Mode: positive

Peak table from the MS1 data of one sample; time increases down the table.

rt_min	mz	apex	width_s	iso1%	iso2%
2.95	610.846	2.0e4	2	60	-
2.95	514.802	1.3e4	2	54	-
2.95	441.269	6.3e3	2	51	-
2.95	621.836	5.4e3	2	74	-
2.95	412.886	5.2e3	3	70	-
2.95	661.317	3.9e3	3	52	-
2.95	599.852	2.9e4	2	65	-
2.95	448.212	2.1e4	2	71	-
2.95	671.814	7.3e3	2	75	-
2.95	618.826	4.8e3	3	82	-
2.95	434.220	4.5e3	3	-	-
2.96	571.330	6.8e3	3	59	-
2.96	433.967	4.2e3	3	57	-
2.96	538.285	3.8e3	2	-	-
2.97	564.358	8.4e3	2	-	-
2.97	569.312	4.4e3	3	-	-
2.98	276.126	5.7e3	2	-	-
2.98	606.851	3.8e3	3	78	-
2.98	956.883	5.6e3	3	-	-
2.98	956.596	4.8e3	4	-	-
2.98	956.454	4.5e3	3	-	-
2.99	459.231	2.2e4	2	55	-
2.99	612.312	1.5e4	2	-	-
2.99	611.969	1.1e4	2	27	-
2.99	956.742	6.6e3	3	-	-
2.99	957.027	4.5e3	3	-	-
2.99	837.149	3.6e3	3	53	-
3.00	459.478	2.2e4	2	-	-
3.00	255.945	1.9e4	4	-	-
3.00	612.641	6.0e3	2	-	-
3.00	459.985	4.9e3	3	-	-
3.00	436.752	1.9e4	2	82	-
3.00	183.185	8.7e3	2	-	-
3.02	318.880	1.0e4	2	-	-
3.02	151.036	8.4e3	4	-	-
3.02	280.100	7.8e3	3	-	-
3.03	783.854	9.6e3	3	81	-
3.03	608.384	6.2e3	2	-	-
3.03	535.555	4.1e3	2	79	-
3.03	523.303	3.8e3	3	80	-
3.04	553.948	6.0e3	2	96	-
3.04	547.775	4.7e3	2	76	-
3.05	930.292	3.8e3	4	-	-
3.05	930.156	3.7e3	3	-	-
3.06	520.268	1.2e4	3	80	-
3.06	779.895	4.2e3	2	43	-
3.06	695.820	4.1e3	2	68	-
3.06	930.147	3.6e3	3	-	-
3.06	540.040	8.2e3	3	36	-
3.06	540.295	6.5e3	3	-	-
3.06	927.086	3.8e3	3	147	-
3.07	255.942	1.7e4	6	-	-
3.07	502.775	4.1e3	3	-	-
3.08	558.278	6.2e3	2	88	-
3.08	817.934	5.4e3	3	117	-
3.08	481.234	6.8e3	2	-	-
3.08	588.871	6.0e3	3	69	-
3.09	834.979	6.3e3	3	87	-
3.09	491.594	4.8e3	2	53	-
3.09	627.656	4.6e3	2	70	-
3.09	556.990	2.2e4	3	98	-
3.09	569.639	5.0e3	3	89	-
3.09	652.409	3.8e3	2	-	-
3.10	427.731	4.5e3	3	-	-
3.10	491.587	4.0e3	3	-	-
3.11	423.572	6.8e3	3	66	-
3.11	539.298	4.2e3	2	-	-
3.11	243.206	2.5e4	3	14	-
3.11	726.341	1.3e4	3	74	-
3.11	651.327	5.7e3	3	87	-
3.11	548.054	3.9e3	2	-	-
3.12	506.268	4.9e3	2	54	-
3.12	506.518	4.5e3	2	-	-
3.13	470.761	2.1e4	2	55	-
3.13	422.549	5.6e3	2	73	-
3.13	633.318	4.8e3	3	61	-
3.13	675.633	4.4e3	2	112	-
3.13	936.129	4.1e3	3	-	-
3.13	935.987	4.1e3	2	-	-
3.13	675.626	3.7e3	3	133	-
3.14	936.275	3.9e3	2	-	-
3.14	475.729	3.7e3	3	-	-
3.14	273.166	1.5e4	4	12	-
3.15	713.686	7.4e3	2	106	-
3.15	713.423	6.3e3	2	-	-
3.15	239.088	1.6e4	3	11	-
3.16	217.107	6.0e3	3	-	-
3.16	572.831	4.6e3	2	76	-
3.16	439.699	3.8e3	3	54	-
3.16	840.448	5.4e3	3	49	-
3.16	521.021	5.2e3	3	-	-
3.16	520.773	4.3e3	3	89	-
3.16	460.254	3.9e3	3	-	-
3.16	358.712	3.8e3	3	38	-
3.17	282.907	3.6e3	16	-	-
3.17	204.105	7.4e3	2	-	-
3.18	241.105	5.9e3	3	-	-
3.19	521.806	5.8e3	3	58	-
3.19	477.303	3.9e3	3	59	-
3.21	255.945	1.7e4	8	-	-
3.21	503.791	6.6e3	3	33	-
3.21	503.536	5.6e3	3	64	-
3.21	671.043	3.9e3	2	96	-
3.22	503.784	6.6e3	2	33	-
3.22	682.858	3.9e3	2	-	-
3.22	619.345	8.7e3	2	33	-
3.23	576.070	5.7e3	3	97	-
3.24	689.902	1.0e4	2	70	-
3.24	576.320	7.7e3	3	40	-
3.24	791.421	5.8e3	2	-	-
3.24	633.538	3.8e3	3	-	-
3.25	411.003	7.0e3	3	17	-
3.25	671.842	6.0e3	3	73	-
3.25	367.041	5.8e3	3	20	-
3.25	232.169	3.7e3	3	-	-
3.26	339.046	3.0e4	3	15	8
3.26	633.339	2.5e4	2	61	-
3.26	641.325	2.3e4	3	61	-
3.26	450.040	2.2e4	3	15	9
3.26	215.049	1.6e4	3	-	-
3.26	472.020	1.2e4	3	15	10
3.26	563.807	7.4e3	3	59	-
3.26	644.328	4.7e3	3	51	-
3.26	427.883	1.6e4	3	71	-
3.26	259.199	9.4e3	3	-	-
3.26	652.312	7.3e3	2	58	-
3.26	660.297	5.8e3	3	65	-
3.26	440.531	3.6e3	2	-	-
3.28	553.782	1.5e4	3	-	-
3.28	553.530	1.3e4	3	88	-
3.28	737.702	7.5e3	3	115	-
3.28	554.282	5.1e3	3	-	-
3.29	203.063	7.3e3	4	-	-
3.30	299.109	3.1e4	3	12	-
3.30	315.076	4.2e3	3	-	-
3.30	774.349	4.0e3	3	39	-
3.31	406.650	1.2e4	3	37	-
3.31	741.704	4.8e3	2	120	-
3.31	425.624	4.2e3	3	39	-
3.31	736.381	4.2e3	3	77	-
3.32	666.855	6.6e3	2	77	-
3.32	285.127	5.6e3	3	-	-
3.32	575.991	4.0e3	3	-	-
3.33	769.427	3.0e4	3	-	-
3.33	185.114	1.2e4	3	-	-
3.33	846.471	1.0e4	2	-	-
3.33	830.511	4.8e3	4	-	-
3.33	743.394	4.4e3	3	103	-
3.33	247.086	4.1e3	2	-	-
3.33	845.968	3.3e4	2	-	-
3.33	846.068	3.3e4	4	-	-
3.33	846.267	2.3e4	4	-	-
3.33	939.854	2.0e4	4	-	-
3.33	705.477	1.9e4	4	-	-
3.33	939.740	1.5e4	4	101	-
3.33	846.371	1.3e4	4	-	-
3.33	705.642	6.4e3	3	-	-
3.33	772.698	5.4e3	3	-	-
3.33	846.568	4.8e3	4	-	-
3.33	849.961	4.3e3	4	-	-
3.33	857.471	3.9e3	5	-	-
3.34	846.167	2.6e4	5	-	-
3.34	769.519	2.0e4	3	-	-
3.34	650.980	2.0e4	4	-	-
3.34	939.846	1.8e4	5	-	-
3.34	651.133	1.6e4	3	-	-
3.34	939.627	8.9e3	5	198	-
3.34	651.285	8.3e3	3	-	-
3.34	849.859	4.8e3	2	-	-
3.34	944.068	4.7e3	4	-	-
3.34	766.779	4.5e3	3	-	-
3.34	709.872	4.0e3	2	-	-
3.34	857.571	3.8e3	4	-	-
3.34	659.825	3.7e3	3	-	-
3.34	769.611	1.3e4	3	-	-
3.34	940.182	1.1e4	5	-	-
3.34	849.760	4.9e3	4	-	-
3.35	764.242	5.2e3	4	-	-
3.35	827.925	4.4e3	3	-	-
3.35	764.398	4.3e3	5	-	-
3.35	858.407	3.8e3	2	-	-
3.35	240.150	1.4e4	3	-	-
3.35	940.295	8.0e3	6	-	-
3.35	846.467	7.4e3	2	-	-
3.36	903.007	3.8e3	3	-	-
3.36	828.101	3.7e3	3	-	-
3.37	792.050	3.9e3	3	145	-
3.37	942.393	1.3e4	3	83	-
3.37	594.545	1.2e4	3	37	-
3.37	594.295	8.8e3	3	88	-
3.37	641.250	6.0e3	2	88	-
3.37	792.060	4.4e3	4	129	-
3.38	726.909	6.7e3	3	48	-
3.38	998.748	5.8e3	3	-	-
3.38	614.832	5.2e3	3	59	-
3.39	998.878	5.6e3	3	-	-
3.39	726.662	4.7e3	3	124	-
3.40	830.355	5.7e3	3	-	-
3.40	427.674	5.6e3	2	41	-
3.40	933.175	4.6e3	4	-	-
